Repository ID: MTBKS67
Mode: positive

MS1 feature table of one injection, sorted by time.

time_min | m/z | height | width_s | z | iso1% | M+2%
24.47 | 261.551 | 6.1e4 | 11 | 2 | 36 | -
24.49 | 235.180 | 1.8e5 | 5 | - | - | -
24.49 | 377.041 | 5.9e4 | 28 | 1 | 27 | -
24.52 | 380.032 | 7.5e4 | 48 | - | - | -
24.55 | 679.297 | 8.1e4 | 10 | - | - | -
24.71 | 1105.541 | 7.5e4 | 7 | 1 | 52 | -
24.74 | 1119.521 | 1.3e5 | 9 | 1 | 62 | 23
24.93 | 679.297 | 9.1e5 | 8 | 1 | 33 | 6
25.10 | 1147.478 | 8.6e4 | 10 | 1 | 60 | 21
25.10 | 523.144 | 8.1e4 | 6 | - | - | -
25.10 | 380.032 | 6.9e4 | 51 | - | - | -
25.10 | 823.375 | 4.9e4 | 10 | - | - | -
25.10 | 540.612 | 4.6e4 | 41 | - | - | -
25.16 | 507.113 | 4.8e5 | 10 | 1 | 23 | -
25.21 | 378.035 | 2.0e5 | 8 | - | - | -
25.27 | 1145.397 | 5.0e4 | 15 | 1 | 61 | -
25.31 | 537.132 | 4.1e5 | 11 | - | - | -
25.31 | 378.035 | 2.5e5 | 18 | - | - | -
25.31 | 537.139 | 1.4e5 | 10 | 1 | 29 | -
25.31 | 1073.180 | 7.8e4 | 10 | 1 | 48 | -
25.31 | 268.558 | 5.9e4 | 10 | 2 | 38 | -
25.31 | 268.564 | 5.6e4 | 10 | - | - | -
25.34 | 537.123 | 5.3e6 | 13 | 1 | 26 | 2
25.34 | 1073.240 | 8.6e5 | 10 | 1 | 54 | 19
25.34 | 268.562 | 1.6e5 | 13 | 2 | 21 | -
25.34 | 268.559 | 4.6e4 | 15 | 2 | 49 | -
25.34 | 268.566 | 4.6e4 | 11 | - | - | -
25.34 | 556.097 | 4.6e4 | 13 | 2 | 49 | -
25.46 | 677.281 | 6.8e4 | 8 | - | - | -
25.49 | 376.039 | 2.0e5 | 15 | - | - | -
25.59 | 378.035 | 1.8e5 | 9 | - | - | -
25.59 | 380.032 | 6.2e4 | 54 | - | - | -
25.79 | 378.035 | 1.9e5 | 8 | - | - | -
25.79 | 266.232 | 5.0e4 | 41 | - | - | -
25.91 | 765.297 | 2.1e5 | 10 | 1 | 43 | 10
25.91 | 718.287 | 5.0e4 | 8 | 2 | 61 | -
25.94 | 378.035 | 2.1e5 | 27 | - | - | -
25.94 | 235.181 | 1.7e5 | 8 | 1 | 19 | -
26.02 | 1265.576 | 5.4e4 | 6 | 1 | 63 | -
26.12 | 540.612 | 5.2e4 | 149 | - | - | -
26.24 | 376.038 | 2.5e5 | 23 | - | - | -
26.27 | 665.389 | 1.3e5 | 8 | 1 | 29 | -
26.27 | 959.484 | 1.2e5 | 8 | 1 | 51 | -
26.27 | 797.432 | 8.8e4 | 8 | - | - | -
26.27 | 976.511 | 8.3e4 | 8 | - | - | -
26.38 | 1282.605 | 9.4e4 | 12 | 1 | 54 | 18
26.44 | 1265.578 | 3.9e5 | 12 | 1 | 73 | 27
26.44 | 378.035 | 1.9e5 | 14 | - | - | -
26.44 | 679.368 | 8.8e4 | 22 | 1 | 36 | -
26.44 | 811.417 | 6.6e4 | 69 | 1 | 42 | -
26.44 | 503.336 | 4.9e4 | 14 | - | - | -
26.52 | 1089.509 | 9.3e4 | 9 | - | - | -
26.52 | 224.185 | 5.5e4 | 19 | - | - | -
26.55 | 1133.536 | 1.3e5 | 12 | 1 | 70 | -
26.55 | 1150.563 | 9.5e4 | 10 | - | - | -
26.68 | 378.035 | 1.8e5 | 11 | - | - | -
26.68 | 811.418 | 4.7e4 | 19 | - | - | -
26.83 | 825.390 | 2.2e5 | 13 | 1 | 45 | 13
26.83 | 987.443 | 1.4e5 | 11 | 1 | 55 | 19
26.83 | 1004.470 | 7.4e4 | 11 | 1 | 52 | -
26.83 | 811.418 | 4.5e4 | 30 | - | - | -
26.99 | 260.545 | 9.7e4 | 10 | 2 | 26 | -
27.02 | 1041.178 | 5.1e5 | 13 | 1 | 49 | 17
27.02 | 521.079 | 4.1e5 | 13 | 1 | 18 | -
27.02 | 376.038 | 3.2e5 | 41 | 1 | 15 | 65
27.02 | 521.107 | 1.3e5 | 13 | 1 | 17 | -
27.06 | 521.092 | 4.7e6 | 13 | 1 | 24 | 2
27.06 | 260.547 | 1.3e5 | 10 | 2 | 19 | -
27.06 | 380.032 | 6.9e4 | 21 | - | - | -
27.06 | 260.542 | 5.2e4 | 11 | - | - | -
27.06 | 260.550 | 4.7e4 | 10 | - | - | -
27.09 | 522.082 | 4.9e4 | 17 | - | - | -
27.21 | 957.469 | 2.6e5 | 9 | 1 | 48 | 11
27.21 | 663.373 | 1.4e5 | 9 | 1 | 48 | -
27.21 | 795.416 | 1.1e5 | 9 | 1 | 48 | -
27.21 | 974.496 | 1.1e5 | 9 | 1 | 51 | -
27.21 | 487.341 | 5.3e4 | 9 | - | - | -
27.29 | 811.409 | 4.7e4 | 13 | 1 | 44 | -
27.36 | 1235.568 | 2.2e5 | 8 | 1 | 64 | 27
27.36 | 1252.595 | 7.9e4 | 8 | 1 | 64 | -
27.46 | 943.490 | 2.0e5 | 11 | 1 | 57 | 19
27.46 | 649.394 | 7.1e4 | 11 | 1 | 41 | -
27.46 | 781.437 | 5.8e4 | 9 | 1 | 42 | -
27.51 | 380.032 | 7.1e4 | 28 | 1 | 23 | -
27.58 | 1103.527 | 9.4e4 | 8 | 1 | 50 | 19
27.58 | 1120.554 | 8.3e4 | 8 | 1 | 58 | -
27.58 | 679.369 | 7.0e4 | 11 | - | - | -
27.65 | 266.232 | 5.2e4 | 36 | - | - | -
27.68 | 1092.558 | 7.6e4 | 9 | - | - | -
27.68 | 1075.532 | 6.6e4 | 9 | - | - | -
27.76 | 376.038 | 2.9e5 | 83 | - | - | -
27.76 | 380.032 | 7.6e4 | 22 | - | - | -
27.76 | 1307.590 | 6.3e4 | 9 | - | - | -
27.80 | 378.035 | 2.2e5 | 37 | - | - | -
27.80 | 1002.455 | 1.6e5 | 12 | 1 | 57 | 14
27.84 | 823.375 | 5.9e5 | 12 | 1 | 47 | 15
27.84 | 985.428 | 1.3e5 | 12 | 1 | 58 | 16
27.84 | 823.336 | 7.9e4 | 12 | 1 | 54 | 15
27.87 | 505.097 | 5.9e5 | 10 | 1 | 30 | -
27.90 | 374.160 | 4.8e4 | 8 | - | - | -
